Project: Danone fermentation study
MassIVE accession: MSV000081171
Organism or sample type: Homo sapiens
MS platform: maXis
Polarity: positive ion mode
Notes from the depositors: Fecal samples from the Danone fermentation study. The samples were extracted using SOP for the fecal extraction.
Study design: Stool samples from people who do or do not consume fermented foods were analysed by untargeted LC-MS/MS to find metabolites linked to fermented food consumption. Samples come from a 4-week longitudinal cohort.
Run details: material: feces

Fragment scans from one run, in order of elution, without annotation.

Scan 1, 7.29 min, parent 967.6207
mz,intensity
967.618,999
965.527,54
965.473,47
964.680,45
963.665,140
958.643,42
922.616,66
921.622,75
907.440,44
899.198,51
841.565,53
827.893,39
719.510,41
719.459,44
709.466,42
649.344,56
627.408,39
616.349,41
600.343,47
591.494,45
575.354,38
337.101,42
304.202,38
293.029,78
283.156,38
253.139,44
239.155,38
227.132,41
225.112,50
203.131,36
198.082,41
195.100,36
189.130,51
168.078,36
164.931,39
142.951,36

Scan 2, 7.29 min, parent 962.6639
mz,intensity
962.656,999
960.626,454
959.619,263
943.552,272
930.577,254
922.624,527
922.568,209
921.608,318
907.193,209
903.514,236
859.445,254
848.409,291
827.870,245
747.502,209
649.300,372
617.440,327
590.334,254
491.361,281
471.354,309
469.014,245
360.207,218
357.197,291
350.165,236
342.186,236
337.110,381
312.053,300
301.157,200
283.111,218
249.168,209
241.138,200
232.135,354
225.114,300
211.095,209
123.115,209
117.968,327
87.044,745

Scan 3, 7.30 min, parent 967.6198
mz,intensity
967.618,999
965.444,34
963.673,43
963.557,41
926.047,42
923.626,56
922.665,57
921.613,44
921.208,34
891.419,35
824.384,40
747.371,36
653.351,43
601.333,37
601.310,37
595.352,42
580.927,40
552.835,43
546.262,33
535.390,41
527.922,34
469.190,33
418.212,34
399.149,36
398.270,35
389.791,43
369.012,36
356.673,34
337.099,41
326.275,44
208.116,34
179.066,36
129.070,33
128.066,36
88.062,43
87.045,106

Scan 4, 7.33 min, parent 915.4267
mz,intensity
603.319,80
602.317,340
601.312,999
545.241,42
315.098,99
259.035,63

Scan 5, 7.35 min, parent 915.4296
mz,intensity
603.320,74
602.313,287
601.312,999
315.099,73

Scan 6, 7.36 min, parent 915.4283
mz,intensity
603.316,60
602.316,289
601.312,999
527.237,41
315.097,107
259.034,45

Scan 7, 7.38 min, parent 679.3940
mz,intensity
677.405,90
580.338,46
579.327,94
368.155,62
366.138,168
365.134,999
338.108,152
337.106,466
262.994,93
101.070,296

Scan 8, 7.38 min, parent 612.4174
mz,intensity
612.417,999
610.346,96
609.420,153
609.326,109
609.291,80
608.891,62
603.399,93
596.331,86
591.424,138
565.429,83
561.252,65
521.293,78
503.361,62
429.373,99
412.362,104
411.362,270
405.250,62
393.357,122
365.137,67
351.221,65
325.263,86
319.128,78
317.271,62
298.960,67
295.091,65
292.171,86
270.156,78
269.013,99
261.171,86
233.174,73
197.133,78
186.122,153
155.184,80
117.070,119
87.042,67

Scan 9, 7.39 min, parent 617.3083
mz,intensity
617.300,999
615.485,159
615.427,183
615.367,114
614.433,308
613.934,142
613.423,252
612.267,204
599.433,121
562.253,97
561.240,145
558.008,152
535.763,100
499.396,124
498.327,131
496.356,142
485.292,104
470.847,131
431.104,104
415.713,111
411.355,128
401.281,173
399.119,114
361.427,121
345.180,97
337.110,156
281.218,107
275.029,131
247.166,97
247.056,104
243.156,107
195.045,111
186.124,107
178.094,114
117.055,118
87.049,138

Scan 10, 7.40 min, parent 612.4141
mz,intensity
612.416,999
610.439,42
609.892,31
609.688,26
609.476,31
609.328,87
601.926,25
563.365,27
497.314,31
494.390,35
415.743,31
411.886,35
411.382,36
387.154,31
354.176,27
353.318,25
329.158,27
311.259,31
302.206,29
283.152,29
272.921,26
254.137,29
233.171,48
230.150,29
215.147,33
198.999,31
191.055,39
191.006,26
183.026,25
175.133,111
135.104,33
131.081,34
117.087,28
99.079,31
99.036,38
81.031,52

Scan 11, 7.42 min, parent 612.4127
mz,intensity
612.415,999
610.442,85
610.327,59
609.374,48
609.327,35
609.241,36
601.420,35
596.392,32
535.700,29
522.007,35
514.386,30
455.120,38
454.213,33
389.933,32
343.231,31
333.223,33
294.099,30
293.120,31
255.157,30
244.165,52
237.160,28
233.181,47
219.127,35
215.145,172
212.083,32
186.127,88
180.993,39
179.065,32
175.135,63
117.091,81
87.039,31

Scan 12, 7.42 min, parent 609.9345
mz,intensity
609.940,429
608.374,459
608.218,207
607.699,222
607.372,222
602.902,222
600.201,237
527.944,200
523.247,200
493.089,207
467.306,229
419.358,237
411.369,303
407.173,215
402.281,200
399.199,207
373.865,215
284.272,237
278.222,229
277.225,281
244.155,385
233.176,311
220.077,259
215.129,222
195.097,207
186.118,511
186.034,200
180.990,377
175.134,466
173.114,326
119.089,207
117.093,999
81.032,192

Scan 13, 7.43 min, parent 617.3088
mz,intensity
617.308,999
615.423,60
614.497,44
614.425,105
613.919,25
613.418,31
604.216,25
600.427,24
599.428,34
562.236,42
561.238,24
544.405,25
487.170,57
481.265,26
459.170,28
441.287,25
413.983,23
401.293,34
389.169,32
341.094,31
339.250,24
337.117,32
333.109,59
316.101,38
315.094,106
286.841,26
275.033,23
271.148,25
270.142,35
269.138,79
261.166,25
259.033,40
238.247,28
203.006,28
167.111,27
149.098,42

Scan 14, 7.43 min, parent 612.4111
mz,intensity
612.418,999
610.449,61
609.342,34
608.899,65
601.429,46
575.340,41
574.991,35
568.195,36
561.248,38
465.211,35
459.148,34
437.392,37
389.250,44
389.174,32
337.113,44
331.230,35
315.094,55
302.211,35
285.238,34
275.028,32
269.134,59
265.134,33
244.112,42
195.063,58
190.167,33
175.132,97
133.081,43
117.092,132
99.084,35
85.028,35

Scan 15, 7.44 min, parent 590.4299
mz,intensity
588.859,124
588.410,154
587.350,105
499.349,98
443.356,95
411.335,95
398.229,124
397.208,170
379.209,249
368.126,118
367.228,108
323.147,111
310.308,256
301.170,118
291.712,102
234.176,161
233.175,203
233.097,95
204.150,341
180.990,128
176.141,111
175.131,999
171.028,144
166.128,197
163.072,92
157.127,105
146.112,105
143.036,118
141.162,111
137.104,98
133.084,134
122.017,105
117.091,534
108.085,324
98.991,95
86.094,124

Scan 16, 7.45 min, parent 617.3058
mz,intensity
617.310,999
615.448,122
615.397,43
614.945,44
614.477,39
614.421,59
613.923,117
613.409,64
600.447,38
599.424,76
583.422,27
562.250,39
538.335,33
496.351,27
487.171,40
481.253,37
463.429,30
401.282,67
383.289,41
338.113,27
319.681,29
315.094,84
315.065,31
299.262,29
275.023,90
269.137,134
259.038,44
232.064,31
187.151,33
180.075,28
179.071,34
167.072,70
157.101,38
135.124,27
117.086,27
89.058,46

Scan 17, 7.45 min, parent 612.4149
mz,intensity
612.415,999
610.571,53
610.441,47
610.406,24
610.369,29
609.934,44
609.382,88
609.339,69
601.919,68
595.330,57
592.578,27
505.323,27
447.297,26
402.296,26
360.264,25
303.220,27
271.145,42
269.139,31
255.147,24
244.164,38
234.180,36
233.171,28
215.138,28
194.995,24
186.122,135
179.071,25
175.135,42
157.102,27
117.093,47
117.077,27

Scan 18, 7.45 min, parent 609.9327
mz,intensity
609.934,265
608.369,950
607.407,321
607.354,234
601.931,179
598.888,191
529.735,191
514.198,185
505.333,185
419.759,265
418.166,191
412.370,234
399.248,210
386.800,210
371.247,259
331.215,296
329.197,228
328.757,191
321.178,278
275.880,314
273.195,358
265.117,204
250.100,191
244.164,216
232.149,204
217.095,185
216.153,197
209.052,247
186.125,999
125.097,247
117.088,679
108.087,204

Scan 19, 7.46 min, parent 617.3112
mz,intensity
617.308,999
615.442,40
615.383,42
614.426,110
614.380,77
613.918,49
613.419,26
612.045,22
599.443,25
599.423,24
564.666,28
562.266,35
561.242,43
522.369,34
516.242,21
515.233,21
488.379,22
415.256,29
401.291,22
390.170,22
389.169,43
337.099,24
331.088,27
315.090,65
303.160,21
270.149,39
269.141,51
265.161,22
259.037,44
257.140,21
249.088,22
243.184,24
241.247,22
195.061,21
179.066,29
167.068,28

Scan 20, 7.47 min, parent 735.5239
mz,intensity
735.526,999
733.556,43
733.487,43
733.152,42
732.536,39
732.464,59
732.185,31
731.523,36
723.067,29
700.505,40
697.206,35
695.279,30
659.415,35
614.416,40
592.319,31
575.467,60
574.458,96
563.310,33
558.160,28
556.458,68
554.285,33
534.479,48
445.327,28
393.195,30
361.296,31
323.086,53
322.182,37
291.233,33
223.144,51
222.156,30
208.117,38
194.095,35
155.072,32
151.113,29
133.104,37
133.075,28

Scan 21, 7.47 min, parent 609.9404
mz,intensity
608.374,999
607.888,336
607.422,445
605.894,435
602.647,396
601.431,356
595.582,307
595.319,584
584.599,376
493.306,317
409.152,514
391.267,317
357.259,406
349.262,326
333.229,406
265.122,455
250.044,317
244.161,574
233.172,386
227.940,307
215.145,633
215.133,544
209.058,455
196.992,307
186.122,633
175.133,534
142.946,593
135.114,317
117.089,633
101.095,425
99.082,554
86.106,297

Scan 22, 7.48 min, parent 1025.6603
mz,intensity
1025.664,999
1023.752,34
1023.702,30
1023.619,24
1022.688,62
1022.430,43
1021.713,91
1021.580,33
1021.453,25
1021.271,30
980.535,26
979.687,54
979.649,39
921.629,45
821.514,25
779.747,31
736.876,39
707.504,30
659.328,47
589.332,43
551.311,46
548.268,32
484.336,28
432.179,31
427.296,37
381.180,24
365.138,43
326.335,45
296.884,34
262.891,25
250.168,26
219.056,35
169.109,32
128.106,23
87.043,47
80.917,26

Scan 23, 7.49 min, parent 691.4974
mz,intensity
691.496,999
689.916,26
689.444,69
689.375,49
689.341,36
688.500,41
688.440,48
687.399,44
685.431,90
674.484,27
648.490,32
647.426,28
570.553,30
519.411,26
514.540,33
476.313,24
455.094,25
445.193,27
392.124,24
391.138,29
365.133,37
351.139,25
337.104,136
335.271,31
315.084,28
313.263,30
307.202,27
284.151,37
278.263,27
227.132,73
227.076,32
213.061,28
189.109,29
159.080,36
149.062,27
133.103,36

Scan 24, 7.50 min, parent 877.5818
mz,intensity
877.589,999
875.950,48
875.575,295
874.666,48
874.574,48
874.100,52
873.594,87
873.532,120
858.534,46
857.586,65
843.404,50
775.467,59
667.960,87
584.891,56
577.351,69
563.322,65
538.297,74
477.226,44
439.350,46
429.299,70
353.199,46
337.102,46
310.285,44
309.275,85
292.238,44
281.070,50
276.951,61
270.056,46
244.811,65
215.157,44
207.101,44
165.072,63
154.055,46
149.093,46
117.069,56
99.115,48

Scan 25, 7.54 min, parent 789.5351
mz,intensity
789.533,999
787.630,20
787.517,20
787.448,25
787.224,20
785.543,29
785.477,28
785.428,19
785.254,18
776.529,22
775.529,39
768.548,16
751.938,17
629.427,18
616.325,19
613.373,29
551.317,23
533.381,27
489.302,17
481.358,26
477.329,21
411.360,23
398.052,27
353.199,16
338.105,28
337.098,24
317.205,16
311.291,21
311.216,18
310.282,54
309.273,19
235.216,16
197.095,16
184.076,18
181.126,21
141.168,17

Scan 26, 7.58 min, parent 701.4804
mz,intensity
701.481,999
699.643,10
699.462,20
698.636,8
698.536,9
698.469,8
697.953,12
697.901,9
697.576,10
694.302,8
687.472,8
682.501,8
670.283,11
571.261,8
561.414,10
514.701,9
419.223,17
365.126,15
330.743,10
310.284,18
309.278,30
299.148,8
268.143,8
259.165,8
204.148,10
193.088,8
184.070,15
175.135,12
166.128,18
157.128,11
107.967,8
101.064,10
93.882,14
89.061,13
87.045,10
83.086,10

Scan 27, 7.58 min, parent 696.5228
mz,intensity
696.533,748
685.911,62
685.429,92
679.490,105
653.206,64
591.384,58
576.912,60
474.261,53
445.279,55
443.198,51
427.193,58
419.220,72
383.200,70
379.655,53
349.060,62
337.100,76
313.273,123
310.283,210
310.241,66
309.277,999
309.234,74
303.244,55
293.204,74
279.059,51
231.136,72
221.142,64
195.121,82
185.028,72
183.233,74
177.108,88
173.098,49
135.083,53
133.087,123
125.000,86
101.075,76
89.061,72

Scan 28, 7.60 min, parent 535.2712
mz,intensity
535.270,999
533.361,104
532.857,29
520.257,26
520.226,29
507.274,42
507.227,34
496.310,54
493.323,37
462.230,33
461.235,38
450.229,46
449.246,28
448.241,50
447.249,46
447.218,81
443.884,26
437.267,39
436.254,81
435.251,135
434.206,67
433.198,46
421.235,54
419.211,89
405.209,40
381.463,27
365.300,34
313.233,26
308.207,27
307.203,29
285.006,38
282.284,79
281.181,26
253.192,27
222.106,26
208.096,28

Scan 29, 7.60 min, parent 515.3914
mz,intensity
515.389,999
513.358,148
509.331,25
495.354,50
493.178,37
472.322,24
470.398,26
469.361,32
461.841,26
461.244,45
459.371,34
433.362,38
433.328,32
415.319,29
377.347,40
371.231,26
339.177,25
334.070,32
328.192,29
319.213,31
270.924,34
257.244,24
256.269,56
239.103,30
237.797,27
235.166,67
192.152,37
183.128,29
177.132,40
169.105,39
159.117,26
156.846,43
127.074,30
125.094,23
104.032,29
102.067,38

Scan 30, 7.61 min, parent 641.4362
mz,intensity
641.438,999
639.932,40
639.471,105
639.423,48
639.377,32
638.955,52
638.405,36
638.360,32
622.412,35
554.171,28
544.280,27
447.296,30
377.245,38
338.126,43
337.105,59
325.203,75
320.764,28
257.238,35
256.158,30
215.144,63
186.122,44
171.014,28
169.024,40
165.153,42
153.004,33
117.089,49
99.083,62
95.902,34
81.032,45

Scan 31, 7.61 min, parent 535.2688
mz,intensity
535.271,999
533.356,256
533.293,53
529.345,48
507.274,58
506.232,59
493.338,55
489.381,51
463.244,62
452.224,67
449.228,70
447.222,189
436.258,55
436.214,50
435.254,94
435.217,84
433.244,55
432.185,50
422.272,51
420.223,56
419.245,78
419.224,87
407.223,89
406.211,70
405.211,76
393.206,56
356.095,44
338.850,45
313.230,92
282.276,69
279.211,50
255.156,47
235.133,58
210.120,62
198.980,48
148.834,53

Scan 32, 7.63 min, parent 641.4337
mz,intensity
641.436,999
639.459,53
639.413,34
639.317,17
638.965,70
638.378,26
630.958,19
611.766,17
601.405,17
563.149,19
453.344,17
389.257,34
363.263,17
357.277,78
352.219,20
338.113,19
337.103,63
326.209,19
325.199,50
312.281,18
258.177,18
255.149,30
234.183,26
215.144,43
195.118,19
189.112,19
186.123,50
175.134,66
164.929,17
159.143,22
151.014,17
133.065,20
117.092,17
101.098,18
101.078,27
99.077,17

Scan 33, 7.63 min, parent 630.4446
mz,intensity
628.423,99
619.890,208
619.402,147
613.438,86
595.324,71
533.361,73
506.193,76
500.380,69
481.265,80
447.295,71
445.277,145
429.287,78
427.296,88
419.241,69
401.293,90
389.251,267
309.277,84
300.741,71
295.235,78
291.216,153
262.181,73
233.177,233
215.148,212
204.153,115
186.124,210
175.131,317
157.106,193
117.091,999
100.081,80
99.081,153
81.030,151

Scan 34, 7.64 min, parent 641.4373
mz,intensity
641.433,999
639.462,68
638.958,28
638.423,27
628.603,25
625.426,25
620.457,25
605.453,26
596.925,27
563.912,37
538.883,28
509.279,25
505.331,33
427.290,24
357.279,46
337.104,30
332.353,24
325.200,30
311.137,34
302.204,38
302.168,27
299.262,24
283.260,39
283.163,27
273.187,27
272.264,28
244.165,45
233.172,34
187.107,29
186.126,67
175.135,27
137.009,24
117.089,78
115.071,47
81.032,69

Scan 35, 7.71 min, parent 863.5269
mz,intensity
863.526,999
861.603,49
861.022,37
860.586,48
859.593,51
859.275,47
851.791,35
689.533,35
581.409,51
552.329,58
551.321,381
548.370,45
531.408,39
523.357,81
521.350,37
498.070,42
489.294,37
483.371,77
463.172,51
460.997,39
451.212,38
445.276,43
421.258,37
401.353,37
383.264,35
365.126,47
345.161,35
338.106,43
337.104,51
269.149,39
148.083,54
141.171,39
140.039,37
139.028,40
118.093,47
89.062,52

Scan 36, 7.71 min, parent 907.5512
mz,intensity
907.549,999
905.615,54
905.537,59
904.659,40
903.616,48
903.561,37
892.741,28
764.040,32
700.405,24
677.427,24
535.371,22
533.353,40
526.300,22
516.362,23
489.331,25
483.370,49
445.228,54
423.325,44
407.284,29
345.138,22
337.095,37
326.216,22
315.174,27
314.313,23
313.252,30
301.096,26
272.138,26
253.195,22
231.098,30
144.096,24
133.100,23
126.077,30
97.065,23
96.900,27
87.033,29
85.099,43

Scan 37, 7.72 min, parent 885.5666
mz,intensity
885.568,999
883.593,88
883.561,61
882.631,136
881.665,91
871.491,52
843.551,52
726.659,66
653.826,65
623.331,54
593.126,93
578.403,65
559.396,65
534.390,68
533.366,341
515.371,61
513.292,52
507.297,52
491.374,57
489.419,54
489.343,111
471.333,63
445.323,95
411.136,95
401.281,77
384.301,57
375.190,56
367.109,104
367.082,63
221.135,56
217.029,57
165.104,79
164.070,59
151.112,52
102.053,50
85.095,52

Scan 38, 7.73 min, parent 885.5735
mz,intensity
885.574,999
883.573,50
883.525,42
883.477,49
882.548,96
881.642,65
881.589,49
864.564,44
844.380,53
795.970,44
769.506,40
735.572,51
697.973,46
575.327,47
534.373,83
533.368,121
523.355,44
515.349,136
511.137,40
507.224,44
490.350,69
489.339,85
463.351,39
455.185,49
446.319,54
437.215,42
401.279,40
393.130,44
367.112,103
357.257,80
333.215,39
323.085,54
276.168,42
227.135,47
159.146,49
99.084,44

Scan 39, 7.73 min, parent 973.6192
mz,intensity
973.621,999
971.701,55
971.628,41
970.628,61
969.655,43
969.555,46
963.601,34
958.644,35
952.665,79
949.579,34
873.590,48
658.460,34
639.333,38
621.407,85
577.395,130
560.378,41
552.351,49
551.328,90
541.399,37
533.370,139
523.359,80
499.157,36
489.347,129
445.320,68
418.875,38
411.133,53
357.257,42
338.106,35
331.178,59
323.093,35
313.222,62
229.212,42
229.143,35
227.124,32
225.053,32
89.052,37

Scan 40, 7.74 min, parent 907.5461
mz,intensity
907.553,999
905.647,39
905.577,55
905.502,27
905.357,36
905.036,30
904.733,25
904.250,26
903.550,29
821.515,27
737.396,27
712.335,32
650.307,24
619.867,35
611.257,24
599.444,33
591.286,33
572.181,30
560.846,25
533.360,36
523.396,30
523.356,28
484.281,24
483.164,30
475.376,25
459.256,25
452.992,24
449.247,30
357.261,31
286.836,27
261.103,24
219.122,24
200.147,24
197.023,24
158.972,25
149.060,28
